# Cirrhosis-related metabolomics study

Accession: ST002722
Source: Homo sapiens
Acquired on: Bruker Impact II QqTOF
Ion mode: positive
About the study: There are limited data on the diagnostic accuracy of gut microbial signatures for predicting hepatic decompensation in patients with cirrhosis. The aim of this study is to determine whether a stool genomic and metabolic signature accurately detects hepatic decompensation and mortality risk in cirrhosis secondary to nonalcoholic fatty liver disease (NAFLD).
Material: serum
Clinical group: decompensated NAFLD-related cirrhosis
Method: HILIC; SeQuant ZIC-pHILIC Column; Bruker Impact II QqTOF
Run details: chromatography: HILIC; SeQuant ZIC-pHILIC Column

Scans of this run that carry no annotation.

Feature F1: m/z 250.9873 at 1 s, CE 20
196.965 ... 58%; 223.976 ... 98%; 241.987 ... 100%; 250.986 ... 45%

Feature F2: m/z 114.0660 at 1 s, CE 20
70.066 ... 100%; 114.067 ... 76%

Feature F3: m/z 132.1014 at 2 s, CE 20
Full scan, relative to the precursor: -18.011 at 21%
86.096 ... 100%

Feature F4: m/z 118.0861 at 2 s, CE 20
72.081 ... 100%

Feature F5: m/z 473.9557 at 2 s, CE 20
464.955 ... 89%; 473.958 ... 100%

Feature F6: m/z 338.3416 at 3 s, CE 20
90.055 ... 93%; 338.342 ... 100%

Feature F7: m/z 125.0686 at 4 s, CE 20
84.044 ... 75%; 125.070 ... 100%

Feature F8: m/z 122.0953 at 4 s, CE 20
122.096 ... 100%

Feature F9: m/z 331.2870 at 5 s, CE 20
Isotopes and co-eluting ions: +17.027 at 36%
91.054 ... 100%; 149.022 ... 32%

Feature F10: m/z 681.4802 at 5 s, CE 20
607.389 ... 21%; 608.398 ... 9%; 663.454 ... 100%; 664.456 ... 49%; 665.460 ... 15%

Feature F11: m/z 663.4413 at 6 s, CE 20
663.454 ... 100%

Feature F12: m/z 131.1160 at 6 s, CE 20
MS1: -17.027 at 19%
86.096 ... 100%; 89.071 ... 26%

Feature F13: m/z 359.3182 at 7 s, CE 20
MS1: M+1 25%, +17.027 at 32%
163.074 ... 100%

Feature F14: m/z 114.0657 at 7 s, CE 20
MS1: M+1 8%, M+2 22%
70.065 ... 100%; 114.067 ... 99%

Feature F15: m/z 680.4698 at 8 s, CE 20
607.393 ... 21%; 663.453 ... 100%; 664.458 ... 58%; 665.452 ... 11%

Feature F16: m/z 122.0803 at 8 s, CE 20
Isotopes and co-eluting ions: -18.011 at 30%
122.096 ... 100%

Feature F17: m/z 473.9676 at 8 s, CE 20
473.957 ... 100%

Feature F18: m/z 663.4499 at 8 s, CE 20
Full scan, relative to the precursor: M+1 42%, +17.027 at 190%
663.458 ... 100%

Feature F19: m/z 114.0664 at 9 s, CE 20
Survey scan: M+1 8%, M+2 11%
70.065 ... 71%; 114.067 ... 100%

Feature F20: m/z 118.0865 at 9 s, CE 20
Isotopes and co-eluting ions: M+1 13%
72.081 ... 100%

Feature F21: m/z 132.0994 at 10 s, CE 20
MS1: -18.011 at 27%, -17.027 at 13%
86.096 ... 100%; 89.070 ... 37%

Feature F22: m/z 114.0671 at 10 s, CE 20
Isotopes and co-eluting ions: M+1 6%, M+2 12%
70.065 ... 82%; 114.065 ... 100%

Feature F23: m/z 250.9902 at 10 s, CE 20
196.965 ... 44%; 223.976 ... 100%; 241.986 ... 77%; 250.987 ... 34%

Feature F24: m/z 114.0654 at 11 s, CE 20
70.065 ... 100%; 114.066 ... 83%

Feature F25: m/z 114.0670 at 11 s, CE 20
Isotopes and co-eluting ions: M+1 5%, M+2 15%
70.065 ... 88%; 114.066 ... 100%

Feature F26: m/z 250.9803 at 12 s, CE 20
196.965 ... 39%; 223.975 ... 100%; 241.986 ... 82%

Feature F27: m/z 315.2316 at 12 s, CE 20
91.054 ... 100%; 149.023 ... 39%; 315.231 ... 38%

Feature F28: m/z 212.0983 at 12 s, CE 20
212.095 ... 100%

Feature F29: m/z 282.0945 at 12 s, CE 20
73.028 ... 100%

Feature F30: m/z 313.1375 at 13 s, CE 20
91.054 ... 100%; 149.020 ... 25%; 311.201 ... 27%
